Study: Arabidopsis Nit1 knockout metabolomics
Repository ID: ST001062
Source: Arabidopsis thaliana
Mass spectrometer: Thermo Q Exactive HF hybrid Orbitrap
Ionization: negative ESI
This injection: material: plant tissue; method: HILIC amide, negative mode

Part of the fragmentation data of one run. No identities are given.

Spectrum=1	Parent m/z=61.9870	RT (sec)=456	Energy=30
peak_mz;norm. int.
61.987;999
$$$$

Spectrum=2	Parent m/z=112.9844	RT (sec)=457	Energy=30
peak_mz;norm. int.
54.047;201
57.033;238
73.961;156
85.028;999
$$$$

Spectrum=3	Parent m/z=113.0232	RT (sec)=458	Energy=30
peak_mz;norm. int.
65.788;144
76.295;152
85.028;999
$$$$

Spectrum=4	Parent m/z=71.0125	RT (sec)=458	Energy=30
peak_mz;norm. int.
53.002;40
62.939;28
71.013;999
$$$$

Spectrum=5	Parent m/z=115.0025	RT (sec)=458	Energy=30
peak_mz;norm. int.
59.012;117
71.013;544
87.008;999
95.938;15
115.002;110
$$$$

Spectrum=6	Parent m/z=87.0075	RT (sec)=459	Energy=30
peak_mz;norm. int.
59.013;58
68.955;11
72.992;106
87.008;999
$$$$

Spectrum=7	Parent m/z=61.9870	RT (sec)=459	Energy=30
peak_mz;norm. int.
61.987;999
$$$$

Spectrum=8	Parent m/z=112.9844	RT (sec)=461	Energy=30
peak_mz;norm. int.
57.033;345
63.020;77
85.028;999
101.855;74
$$$$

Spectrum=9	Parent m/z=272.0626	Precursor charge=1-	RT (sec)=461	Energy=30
peak_mz;norm. int.
61.987;999
$$$$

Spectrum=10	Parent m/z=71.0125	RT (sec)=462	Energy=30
peak_mz;norm. int.
71.012;999
$$$$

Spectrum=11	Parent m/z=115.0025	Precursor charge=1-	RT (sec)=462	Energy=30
peak_mz;norm. int.
71.013;999
79.466;14
80.265;16
87.007;84
115.003;103
$$$$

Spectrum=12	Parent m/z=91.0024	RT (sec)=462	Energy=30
peak_mz;norm. int.
71.836;950
79.392;999
$$$$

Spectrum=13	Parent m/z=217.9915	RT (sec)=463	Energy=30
peak_mz;norm. int.
61.987;18
71.013;34
72.992;27
115.003;215
132.989;13
133.013;999
149.044;11
175.024;13
$$$$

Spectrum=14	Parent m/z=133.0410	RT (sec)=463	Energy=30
peak_mz;norm. int.
71.013;559
72.992;119
89.023;83
115.003;999
$$$$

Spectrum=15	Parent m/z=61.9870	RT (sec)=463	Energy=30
peak_mz;norm. int.
61.987;999
$$$$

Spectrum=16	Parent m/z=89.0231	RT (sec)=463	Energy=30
peak_mz;norm. int.
57.001;41
59.013;256
71.013;216
89.023;999
$$$$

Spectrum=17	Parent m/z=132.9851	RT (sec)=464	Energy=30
peak_mz;norm. int.
71.013;538
72.992;123
89.023;75
115.003;999
$$$$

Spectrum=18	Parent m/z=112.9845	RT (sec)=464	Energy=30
peak_mz;norm. int.
53.397;474
72.775;428
76.844;405
85.028;999
$$$$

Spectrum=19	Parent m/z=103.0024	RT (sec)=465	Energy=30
peak_mz;norm. int.
52.971;71
59.013;999
62.878;57
87.462;58
88.187;61
$$$$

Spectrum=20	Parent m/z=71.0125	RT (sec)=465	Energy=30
peak_mz;norm. int.
50.359;47
51.603;47
54.405;45
57.179;48
57.286;48
57.622;49
58.840;45
59.456;56
60.314;51
60.872;47
62.690;51
64.365;48
68.013;60
71.013;999
$$$$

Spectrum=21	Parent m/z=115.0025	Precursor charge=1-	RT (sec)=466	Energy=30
peak_mz;norm. int.
54.624;20
57.027;19
58.299;18
71.013;999
72.853;18
115.003;76
$$$$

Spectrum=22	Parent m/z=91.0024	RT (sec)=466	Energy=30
peak_mz;norm. int.
91.029;999
$$$$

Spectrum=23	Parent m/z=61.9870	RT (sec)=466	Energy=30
peak_mz;norm. int.
61.987;999
$$$$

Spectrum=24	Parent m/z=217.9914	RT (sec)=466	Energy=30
peak_mz;norm. int.
61.987;14
71.013;35
72.992;23
115.003;216
132.989;14
133.013;999
$$$$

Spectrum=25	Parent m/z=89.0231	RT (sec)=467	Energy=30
peak_mz;norm. int.
65.186;74
69.230;74
70.462;71
71.012;82
72.474;80
89.023;999
$$$$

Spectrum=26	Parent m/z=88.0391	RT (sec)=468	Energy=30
peak_mz;norm. int.
60.066;44
88.039;999
$$$$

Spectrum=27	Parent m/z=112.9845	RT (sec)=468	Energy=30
peak_mz;norm. int.
63.422;929
64.298;926
85.541;983
104.700;937
108.637;999
$$$$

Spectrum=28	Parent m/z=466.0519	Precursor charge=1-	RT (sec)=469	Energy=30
peak_mz;norm. int.
74.990;157
79.956;27
95.951;420
96.959;999
171.936;26
178.017;200
216.784;62
216.806;58
372.043;324
421.015;64
422.025;54
466.052;699
$$$$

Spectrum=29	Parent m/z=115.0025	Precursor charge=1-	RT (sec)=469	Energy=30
peak_mz;norm. int.
71.013;999
94.230;16
101.342;19
102.796;17
115.002;102
$$$$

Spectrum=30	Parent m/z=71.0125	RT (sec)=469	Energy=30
peak_mz;norm. int.
70.749;83
71.013;999
$$$$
